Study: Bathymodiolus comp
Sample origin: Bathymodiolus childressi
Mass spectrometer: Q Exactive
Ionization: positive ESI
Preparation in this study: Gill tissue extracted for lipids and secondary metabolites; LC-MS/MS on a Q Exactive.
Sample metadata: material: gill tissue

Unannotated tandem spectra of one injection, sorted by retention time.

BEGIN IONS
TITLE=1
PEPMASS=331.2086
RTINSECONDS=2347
331.2089 100
302.8670 24
284.8563 6
270.2697 13
269.2667 91
268.2635 13
258.8771 19
240.8664 3
98.9846 19
END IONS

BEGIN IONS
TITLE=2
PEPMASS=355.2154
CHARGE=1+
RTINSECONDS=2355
355.2144 32
342.2395 6
341.2359 78
323.2237 18
321.1414 4
285.0094 6
262.2527 8
209.9511 6
207.9523 4
120.9810 8
102.9705 25
95.0858 3
91.0579 9
84.9602 100
71.0862 5
69.0706 4
57.0707 8
END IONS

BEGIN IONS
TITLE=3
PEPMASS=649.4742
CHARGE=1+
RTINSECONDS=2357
383.2148 15
365.2043 8
363.1884 17
347.1932 13
346.1798 11
345.1764 100
343.1621 11
333.1758 3
317.1443 3
101.0606 4
89.0599 4
69.0704 4
59.0498 14
END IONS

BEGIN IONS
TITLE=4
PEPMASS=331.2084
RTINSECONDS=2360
331.2087 100
302.8666 20
284.8563 5
270.2697 11
269.2666 81
268.2633 13
258.8770 18
240.8666 3
98.9846 18
END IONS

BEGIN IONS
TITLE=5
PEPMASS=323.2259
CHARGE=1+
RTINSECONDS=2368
323.2245 67
321.1407 4
308.2441 4
295.8374 12
294.8358 80
276.8258 7
269.8925 10
263.2175 6
262.2140 100
256.8785 4
254.8818 4
250.8460 7
232.8352 14
109.1013 5
97.1013 4
95.0858 5
59.0499 12
57.0705 4
END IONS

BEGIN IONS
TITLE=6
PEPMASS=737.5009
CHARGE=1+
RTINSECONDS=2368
737.5025 100
677.7750 2
484.2123 2
263.2353 2
164.0084 2
90.9771 10
61.8904 2
59.0500 7
END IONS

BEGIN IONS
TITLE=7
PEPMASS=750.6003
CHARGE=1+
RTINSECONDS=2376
414.2710 4
413.2664 100
301.1413 22
90.9769 10
59.0499 3
END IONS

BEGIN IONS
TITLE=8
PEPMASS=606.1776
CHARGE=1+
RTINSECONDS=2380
578.1783 12
424.2637 9
423.2650 22
422.2625 89
421.2660 43
420.2631 100
419.2712 17
418.2496 10
404.2512 30
403.2538 14
402.2540 31
336.3250 5
320.3020 8
319.2982 11
304.8647 4
90.9768 9
89.0602 5
59.0498 13
END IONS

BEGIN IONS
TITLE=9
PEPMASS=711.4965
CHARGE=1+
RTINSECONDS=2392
711.4957 100
548.4797 7
469.1948 6
435.2866 6
398.3448 6
299.2006 7
281.8784 6
270.0241 7
253.7205 6
250.9199 6
164.0083 28
120.9660 8
90.9773 24
89.9997 5
81.0700 8
59.0499 13
END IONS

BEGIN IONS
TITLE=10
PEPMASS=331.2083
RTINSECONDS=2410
331.2086 100
302.8666 24
284.8560 6
270.2695 13
269.2664 84
268.2632 12
258.8769 19
240.8660 3
98.9845 16
END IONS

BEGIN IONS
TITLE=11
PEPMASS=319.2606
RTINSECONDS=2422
315.1297 3
305.8661 11
304.8644 66
291.8407 10
290.8396 100
286.8534 19
272.8294 8
261.8764 11
260.8746 79
246.8501 3
242.8634 13
228.8399 15
210.8291 3
180.8636 4
69.0706 3
END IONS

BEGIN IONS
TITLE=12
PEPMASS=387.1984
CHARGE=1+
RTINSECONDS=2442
387.1966 57
321.1418 11
287.1462 88
278.1128 6
275.9564 5
274.9527 100
263.0890 15
256.9418 21
247.0940 19
212.9527 18
149.0232 30
90.9771 7
81.0704 5
69.0707 7
60.0815 7
59.0610 5
59.0499 5
57.0707 7
END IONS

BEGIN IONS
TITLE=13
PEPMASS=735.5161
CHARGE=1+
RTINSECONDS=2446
735.5089 100
590.4268 3
560.2779 3
264.1411 3
184.0738 3
90.9770 6
59.0498 10
END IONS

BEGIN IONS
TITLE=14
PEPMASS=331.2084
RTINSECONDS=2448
331.2087 100
303.8670 3
302.8669 22
284.8561 7
270.2696 12
269.2667 85
268.2634 13
258.8771 18
240.8667 4
98.9845 17
END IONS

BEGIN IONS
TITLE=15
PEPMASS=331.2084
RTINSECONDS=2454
331.2085 100
302.8667 22
284.8556 6
270.2695 13
269.2664 80
268.2630 13
258.8769 17
240.8658 3
98.9845 14
END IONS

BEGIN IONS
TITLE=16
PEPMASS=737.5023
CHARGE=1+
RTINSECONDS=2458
737.5016 100
601.0559 2
313.8214 2
212.8981 2
197.2502 2
105.0482 2
90.9772 8
89.0600 2
67.9492 2
59.0499 2
END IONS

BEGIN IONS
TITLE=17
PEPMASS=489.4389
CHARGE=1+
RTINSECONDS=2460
489.4387 100
66.8308 1
END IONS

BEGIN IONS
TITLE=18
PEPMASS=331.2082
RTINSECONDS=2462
331.2088 100
302.8669 21
284.8563 6
270.2698 12
269.2667 84
268.2634 12
258.8771 18
240.8665 3
98.9846 17
END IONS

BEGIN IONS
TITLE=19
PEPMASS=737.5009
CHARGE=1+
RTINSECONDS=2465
737.5030 100
366.3049 2
109.9764 2
96.0694 2
90.9771 10
59.0498 8
END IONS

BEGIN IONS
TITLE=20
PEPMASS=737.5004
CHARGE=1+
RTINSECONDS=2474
737.5023 100
700.7562 2
616.0380 2
206.9973 2
90.9770 7
80.9483 2
59.0498 3
END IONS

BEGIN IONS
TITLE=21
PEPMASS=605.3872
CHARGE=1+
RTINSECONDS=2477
605.3871 100
125.0991 1
90.9768 5
67.0909 1
59.0497 2
END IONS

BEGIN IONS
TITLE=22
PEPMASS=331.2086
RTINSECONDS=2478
331.2087 100
302.8667 22
284.8563 5
270.2695 12
269.2666 81
268.2633 12
258.8770 17
240.8657 3
98.9846 14
END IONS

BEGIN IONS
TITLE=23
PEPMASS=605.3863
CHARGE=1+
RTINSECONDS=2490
605.3873 100
303.1374 1
210.0984 1
176.0657 1
173.0188 1
133.0857 1
95.0861 1
90.9773 2
89.0603 2
83.0862 1
80.9483 1
69.0703 1
59.0497 4
57.0706 2
END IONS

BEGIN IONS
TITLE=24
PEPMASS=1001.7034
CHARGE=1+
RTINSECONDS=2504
584.3995 13
583.3962 91
579.7907 5
442.2998 14
441.2972 100
END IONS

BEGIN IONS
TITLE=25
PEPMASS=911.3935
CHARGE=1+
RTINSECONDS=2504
585.4052 6
584.4003 32
583.3964 100
577.7957 4
577.2960 5
576.7961 4
350.9855 8
END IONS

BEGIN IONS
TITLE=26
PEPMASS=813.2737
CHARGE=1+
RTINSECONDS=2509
583.3953 8
354.8987 5
336.8886 8
325.8896 7
324.8876 100
323.8904 19
322.8889 25
312.8872 26
310.8923 5
306.8765 56
305.8790 10
304.8787 16
294.8763 15
292.8786 5
262.8868 13
184.0732 67
86.0968 5
END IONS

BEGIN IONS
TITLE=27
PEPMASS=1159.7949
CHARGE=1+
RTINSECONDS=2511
600.3934 11
599.3913 90
598.3802 6
597.3758 5
585.4073 5
584.3998 24
583.3961 100
581.3793 6
END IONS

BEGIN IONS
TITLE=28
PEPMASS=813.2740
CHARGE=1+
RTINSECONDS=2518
583.3967 8
354.8959 6
336.8885 8
325.8892 3
324.8873 100
323.8902 20
322.8896 23
312.8866 20
310.8909 3
306.9111 3
306.8768 59
305.8814 8
304.8787 13
298.8730 4
294.8765 18
262.8866 17
184.0732 75
59.0500 4
END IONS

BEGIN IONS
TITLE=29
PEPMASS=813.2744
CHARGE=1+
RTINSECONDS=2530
653.1478 3
585.4057 3
583.3971 6
336.8866 7
324.8870 100
323.8919 20
322.8887 23
312.8875 18
306.8766 46
305.8791 4
304.8796 17
300.7189 3
294.8774 16
262.8888 13
184.0732 41
90.9771 4
86.0969 4
59.0499 7
END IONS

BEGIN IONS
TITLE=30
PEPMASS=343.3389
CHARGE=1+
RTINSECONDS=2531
333.2479 9
283.2469 7
282.2781 10
282.2429 100
274.8719 8
270.8761 7
243.0843 6
208.8763 7
119.0887 5
105.0733 12
97.1015 5
93.0370 32
91.0578 25
79.0215 5
77.0423 10
75.0267 10
73.0475 7
57.0708 5
END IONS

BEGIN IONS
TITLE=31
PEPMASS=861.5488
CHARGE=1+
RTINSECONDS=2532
771.3813 4
659.3727 3
587.4794 3
584.4012 16
583.3958 100
392.1425 3
301.1409 53
184.0738 6
90.9769 4
END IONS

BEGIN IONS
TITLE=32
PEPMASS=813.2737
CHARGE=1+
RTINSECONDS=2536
726.1858 5
608.7657 4
604.5550 4
583.3893 4
336.8843 6
325.8872 6
324.8875 100
323.8907 19
322.8900 25
312.8875 21
306.8762 61
304.8781 15
294.8775 23
262.8864 14
184.0731 51
90.9769 6
86.0966 5
59.0499 7
END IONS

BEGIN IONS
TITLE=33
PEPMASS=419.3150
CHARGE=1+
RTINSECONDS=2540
387.2373 18
149.0239 100
85.1020 32
71.0864 52
57.0709 32
END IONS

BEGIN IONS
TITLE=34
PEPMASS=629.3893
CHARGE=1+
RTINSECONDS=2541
629.3869 29
301.1420 10
250.0482 11
249.0466 100
231.0357 17
207.0357 11
189.0251 71
177.0249 5
173.0306 12
161.0296 10
155.0194 11
147.0145 22
143.0197 18
129.0037 9
89.0606 10
66.8924 11
66.8886 8
59.0502 20
END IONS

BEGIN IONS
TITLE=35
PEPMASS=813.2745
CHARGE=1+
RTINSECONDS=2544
583.3950 7
451.7492 5
441.1310 6
399.3746 4
354.8993 6
324.8873 100
323.8914 8
322.8898 18
312.8876 25
306.8764 67
305.8807 5
304.8794 8
262.8870 8
248.8839 4
236.7332 6
184.0734 48
90.9769 20
59.0500 17
END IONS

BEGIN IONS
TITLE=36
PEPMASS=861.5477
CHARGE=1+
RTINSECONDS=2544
584.3983 12
583.3958 100
301.1409 52
90.9771 4
END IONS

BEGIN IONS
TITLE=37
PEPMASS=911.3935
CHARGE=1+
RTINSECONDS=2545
585.3991 7
584.3989 35
583.3964 100
578.2983 5
577.7884 6
577.2948 6
576.7971 9
576.2979 5
350.9874 9
90.9772 5
END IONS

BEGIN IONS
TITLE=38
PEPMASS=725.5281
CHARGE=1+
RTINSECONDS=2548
725.5287 100
479.3112 3
454.2768 5
220.9642 2
193.9063 2
90.9771 5
85.0169 2
83.9939 2
67.9042 2
59.0499 9
END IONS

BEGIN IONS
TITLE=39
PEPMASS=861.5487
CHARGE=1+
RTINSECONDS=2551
747.0145 6
584.4006 17
583.3967 100
354.3458 4
301.1407 61
219.7797 4
90.9769 5
END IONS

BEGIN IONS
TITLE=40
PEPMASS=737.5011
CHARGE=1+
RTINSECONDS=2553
737.5018 100
247.2015 2
181.0598 2
90.9771 9
89.0706 2
66.9782 14
59.0498 8
END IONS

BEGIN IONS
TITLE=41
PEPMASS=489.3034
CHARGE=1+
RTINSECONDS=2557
489.2998 100
445.2677 1
409.2301 4
383.2090 1
366.7753 2
364.7774 2
362.7813 3
340.7958 2
338.7981 2
337.8025 1
336.8033 4
334.8034 1
318.3140 1
274.8723 1
272.8724 2
270.8753 2
90.9767 2
57.0704 1
END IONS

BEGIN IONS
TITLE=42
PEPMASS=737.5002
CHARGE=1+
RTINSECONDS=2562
737.5032 100
661.6534 2
554.8322 2
518.7794 2
426.1734 2
344.0357 2
127.0205 2
90.9772 3
89.0604 3
59.0499 4
END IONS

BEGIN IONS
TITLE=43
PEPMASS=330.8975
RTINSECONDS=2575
302.8668 21
284.8559 6
270.2695 9
269.2666 100
268.2633 14
258.8770 18
240.8664 3
98.9845 15
END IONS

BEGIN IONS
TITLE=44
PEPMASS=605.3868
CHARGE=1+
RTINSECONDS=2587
605.3868 100
330.8631 2
169.0152 1
105.8616 1
90.9768 5
81.0704 1
80.9484 1
65.0155 1
END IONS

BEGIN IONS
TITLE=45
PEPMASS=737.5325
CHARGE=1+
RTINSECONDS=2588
265.1142 18
251.3087 18
158.9655 20
90.9771 100
59.0498 30
56.9472 19
END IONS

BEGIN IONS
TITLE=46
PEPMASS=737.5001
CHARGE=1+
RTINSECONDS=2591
717.4365 50
483.3125 100
453.7243 51
442.3775 50
426.9725 67
416.9759 53
400.2329 50
393.1771 45
242.0809 46
184.0743 46
169.2157 57
95.0860 43
90.9773 90
59.0500 96
52.0038 41
END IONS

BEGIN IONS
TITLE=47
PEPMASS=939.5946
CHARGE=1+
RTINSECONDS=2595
939.5949 100
661.4034 1
651.2209 2
650.7324 1
650.2245 4
649.7255 6
649.2315 4
648.7271 2
508.7955 5
508.2955 4
507.7948 4
507.2995 1
232.0857 1
230.0094 1
90.9774 1
END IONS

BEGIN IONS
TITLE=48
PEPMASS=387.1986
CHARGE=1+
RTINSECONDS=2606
387.1967 52
321.1406 10
297.1661 6
287.1461 89
278.1135 6
274.9526 100
263.0889 18
256.9418 20
247.0938 14
230.9635 5
212.9522 20
191.0308 7
149.0233 26
90.9769 7
69.0705 5
60.0816 7
59.0499 7
57.0707 7
END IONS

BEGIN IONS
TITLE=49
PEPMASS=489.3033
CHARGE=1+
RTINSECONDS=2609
489.3004 100
445.2667 1
409.2281 3
366.7746 2
364.7788 2
363.7830 1
362.7821 3
360.7812 1
352.7964 1
341.7994 1
340.7975 2
338.8016 2
336.8020 4
334.8038 2
318.3145 1
272.8741 1
270.8759 2
90.9767 2
END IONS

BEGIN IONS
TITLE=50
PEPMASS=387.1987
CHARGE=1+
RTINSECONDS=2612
387.1966 58
321.1408 8
297.1668 6
287.1462 86
278.1107 6
275.9559 6
274.9526 100
263.0890 17
256.9414 19
247.0938 19
230.9630 6
212.9522 23
149.0232 24
90.9773 9
69.0705 6
60.0816 9
59.0500 8
57.0707 7
END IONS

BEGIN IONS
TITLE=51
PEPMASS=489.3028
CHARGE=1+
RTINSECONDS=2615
489.3007 100
445.2710 1
409.2293 4
366.7755 1
364.7784 1
362.7831 4
360.7847 1
340.7970 2
338.8006 2
336.8020 4
336.3250 1
334.8072 1
318.3148 1
272.8726 2
270.8759 1
90.9768 2
57.0706 1
END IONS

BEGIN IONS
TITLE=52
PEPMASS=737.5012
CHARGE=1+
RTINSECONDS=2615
737.5069 100
353.9824 2
289.7398 2
280.7024 2
184.0734 2
137.0378 2
114.8900 2
90.9771 3
60.8990 1
59.0499 3
END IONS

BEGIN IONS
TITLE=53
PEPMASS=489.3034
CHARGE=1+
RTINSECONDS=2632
489.3004 100
409.2299 3
377.1844 1
366.7767 2
364.7816 3
363.7845 1
362.7807 3
360.7821 1
340.7970 3
338.8011 3
337.8034 2
336.8019 5
334.8044 2
318.3139 1
272.8735 1
270.8758 2
90.9765 1
81.0701 1
END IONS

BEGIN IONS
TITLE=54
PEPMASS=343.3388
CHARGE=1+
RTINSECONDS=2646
333.2488 6
283.2457 8
282.2784 9
282.2428 100
274.8722 8
270.8758 8
243.0840 6
208.8761 8
119.0891 6
105.0734 13
97.1017 6
93.0371 33
91.0579 28
79.0215 5
77.0423 15
75.0267 11
73.0474 7
57.0707 5
END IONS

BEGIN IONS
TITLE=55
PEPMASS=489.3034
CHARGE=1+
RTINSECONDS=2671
489.3000 100
445.2720 1
409.2284 5
367.7789 1
366.7773 2
364.7798 3
362.7805 4
360.7847 1
340.7982 3
338.7993 2
337.8041 1
336.8030 4
334.8036 2
274.8722 1
272.8725 2
270.8754 2
90.9767 2
89.0599 1
END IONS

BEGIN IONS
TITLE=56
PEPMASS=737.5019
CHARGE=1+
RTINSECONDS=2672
737.5029 100
532.6572 2
232.8837 2
112.0194 2
90.9773 9
80.9484 2
END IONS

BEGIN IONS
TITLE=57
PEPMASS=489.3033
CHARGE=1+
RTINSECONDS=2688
489.3004 100
431.1752 1
410.2336 1
409.2296 4
373.1346 1
366.7767 2
364.7783 2
362.7818 4
360.7840 1
340.7970 2
338.7992 2
337.8036 1
336.8028 4
334.8051 2
315.0943 1
272.8727 1
270.8758 2
90.9768 2
END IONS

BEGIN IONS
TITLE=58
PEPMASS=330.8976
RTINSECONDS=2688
302.8666 24
284.8557 6
270.2696 9
269.2665 100
268.2631 15
258.8769 19
240.8662 3
98.9845 14
END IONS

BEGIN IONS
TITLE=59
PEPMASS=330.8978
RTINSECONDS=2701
302.8668 21
284.8560 6
270.2698 10
269.2666 100
268.2634 14
258.8771 19
98.9845 15
END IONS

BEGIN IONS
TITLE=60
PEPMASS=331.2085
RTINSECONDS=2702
331.2088 100
302.8669 27
284.8561 8
270.2699 13
269.2667 79
268.2634 12
258.8772 24
240.8663 4
98.9846 16
END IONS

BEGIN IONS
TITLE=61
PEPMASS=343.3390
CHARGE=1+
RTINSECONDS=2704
283.2463 8
282.2778 9
282.2428 100
274.8721 8
270.8762 7
243.0839 6
208.8764 6
119.0892 7
105.0733 17
97.1015 7
93.0370 42
91.0578 35
79.0216 6
77.0423 18
75.0267 13
73.0474 10
61.0112 5
57.0707 7
END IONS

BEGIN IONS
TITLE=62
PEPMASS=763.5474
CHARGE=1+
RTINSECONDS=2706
763.5480 100
731.3185 4
576.2117 4
421.8327 4
279.1487 4
233.7927 4
223.8018 3
184.0730 4
117.1274 3
90.9769 6
77.0414 4
59.0498 9
END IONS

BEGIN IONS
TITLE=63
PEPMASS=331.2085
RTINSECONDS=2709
331.2087 100
302.8669 25
284.8560 7
270.2697 11
269.2666 78
268.2633 12
258.8770 20
240.8660 4
98.9846 13
END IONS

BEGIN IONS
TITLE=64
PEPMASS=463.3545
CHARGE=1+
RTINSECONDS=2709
463.3548 100
185.1149 1
90.9773 1
86.0968 2
END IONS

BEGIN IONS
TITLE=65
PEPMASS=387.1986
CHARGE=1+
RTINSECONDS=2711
387.1982 52
321.1431 5
287.1475 89
278.1135 6
275.9571 5
274.9538 100
263.0897 14
256.9431 17
247.0947 17
212.9533 24
191.0324 6
149.0238 26
90.9775 7
69.0709 6
66.9832 7
60.0818 9
59.0502 6
57.0708 6
END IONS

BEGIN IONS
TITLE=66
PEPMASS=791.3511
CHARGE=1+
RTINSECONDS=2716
551.7808 7
463.3542 12
350.9872 100
348.9903 8
274.9795 20
272.9828 21
270.1412 5
234.7339 5
117.0906 7
90.9770 10
85.0021 5
59.0497 34
58.9654 4
END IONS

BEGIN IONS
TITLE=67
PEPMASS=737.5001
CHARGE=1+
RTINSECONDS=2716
737.5012 100
686.1371 2
640.3594 2
632.5643 2
622.7124 2
552.1036 2
263.0727 2
245.8947 1
200.1730 2
181.9292 2
165.1390 2
90.9772 10
END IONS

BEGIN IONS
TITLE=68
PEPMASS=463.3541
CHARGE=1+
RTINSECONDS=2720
463.3548 100
360.0262 1
185.1148 1
90.9771 1
86.0969 1
END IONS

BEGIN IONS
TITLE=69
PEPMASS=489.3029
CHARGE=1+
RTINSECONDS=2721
489.2998 100
409.2281 5
366.7763 2
364.7779 2
362.7827 3
352.7932 1
340.7959 1
338.7982 2
336.8019 4
334.8049 2
326.8107 1
318.3139 1
272.8728 1
270.8759 1
90.9765 2
59.0498 1
END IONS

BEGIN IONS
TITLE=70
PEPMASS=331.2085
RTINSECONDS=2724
331.2087 100
302.8668 23
284.8560 7
270.2700 10
269.2667 82
268.2634 11
258.8771 19
240.8665 3
98.9846 16
END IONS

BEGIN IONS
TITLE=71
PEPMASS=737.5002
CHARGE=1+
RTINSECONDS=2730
737.5019 100
656.3400 2
550.4443 2
339.1045 2
265.3065 2
160.8520 2
90.9769 8
59.0499 2
END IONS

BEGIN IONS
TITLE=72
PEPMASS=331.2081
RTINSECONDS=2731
331.2087 100
303.8670 3
302.8668 24
284.8561 6
270.2697 11
269.2666 84
268.2634 13
258.8770 21
240.8668 4
98.9845 14
END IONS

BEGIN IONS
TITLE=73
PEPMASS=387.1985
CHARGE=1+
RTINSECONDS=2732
387.1963 53
321.1403 7
297.1672 5
288.1498 5
287.1463 96
278.1129 6
274.9525 100
263.0887 17
256.9417 23
247.0941 18
212.9521 22
191.0316 6
149.0232 32
90.9770 9
69.0706 6
60.0816 9
59.0499 7
57.0707 6
END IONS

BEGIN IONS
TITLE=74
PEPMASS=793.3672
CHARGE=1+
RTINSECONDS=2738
788.5990 6
465.3728 11
350.9873 100
348.9872 7
274.9791 10
272.9806 9
264.9081 6
184.0740 19
161.1255 5
99.9174 5
90.9769 9
59.0498 12
END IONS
